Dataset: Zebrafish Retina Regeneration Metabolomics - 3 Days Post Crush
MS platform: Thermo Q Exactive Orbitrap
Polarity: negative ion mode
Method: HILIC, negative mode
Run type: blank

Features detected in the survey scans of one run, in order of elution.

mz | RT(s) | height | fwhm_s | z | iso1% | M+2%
217.016 | 500 | 2.4e4 | 16 | - | - | -
208.939 | 501 | 1.4e5 | 161 | - | - | -
340.919 | 501 | 3.0e4 | 16 | - | - | -
215.005 | 501 | 2.8e4 | 16 | - | - | -
196.921 | 501 | 2.4e4 | 6 | - | - | -
168.029 | 501 | 2.1e4 | 6 | - | - | -
334.850 | 502 | 3.3e4 | 19 | - | - | -
406.853 | 502 | 3.1e4 | 13 | - | - | -
183.897 | 502 | 2.3e4 | 10 | - | - | -
180.899 | 502 | 2.3e4 | 13 | - | - | -
205.947 | 502 | 2.2e4 | 6 | - | - | -
411.821 | 502 | 2.0e4 | 4 | - | - | -
160.051 | 503 | 2.2e4 | 20 | - | - | -
85.011 | 503 | 2.2e4 | 7 | - | - | -
286.951 | 504 | 2.9e4 | 42 | - | - | -
113.060 | 504 | 2.4e4 | 15 | - | - | -
219.851 | 504 | 2.1e4 | 13 | - | - | -
242.943 | 505 | 5.6e4 | 15 | - | - | -
411.905 | 505 | 3.3e4 | 19 | - | - | -
328.904 | 505 | 3.0e4 | 14 | - | - | -
274.888 | 505 | 2.6e4 | 6 | - | - | -
117.931 | 505 | 2.4e4 | 16 | - | - | -
446.877 | 506 | 3.7e4 | 64 | - | - | -
346.918 | 506 | 3.1e4 | 14 | - | - | -
179.071 | 506 | 2.6e4 | 17 | - | - | -
368.899 | 507 | 9.6e4 | 89 | - | - | -
343.868 | 507 | 5.1e4 | 90 | - | - | -
329.902 | 507 | 4.6e4 | 17 | - | - | -
330.964 | 507 | 3.1e4 | 14 | - | - | -
356.935 | 507 | 2.9e4 | 17 | - | - | -
405.855 | 507 | 2.6e4 | 19 | - | - | -
133.922 | 507 | 2.5e4 | 16 | - | - | -
425.920 | 507 | 2.3e4 | 8 | - | - | -
411.856 | 508 | 3.4e4 | 35 | - | - | -
379.884 | 508 | 2.8e4 | 18 | - | - | -
344.866 | 508 | 2.4e4 | 10 | - | - | -
102.026 | 508 | 2.0e4 | 13 | - | - | -
308.933 | 509 | 4.7e4 | 104 | - | - | -
117.924 | 509 | 2.4e4 | 13 | - | - | -
128.958 | 509 | 2.1e4 | 12 | - | - | -
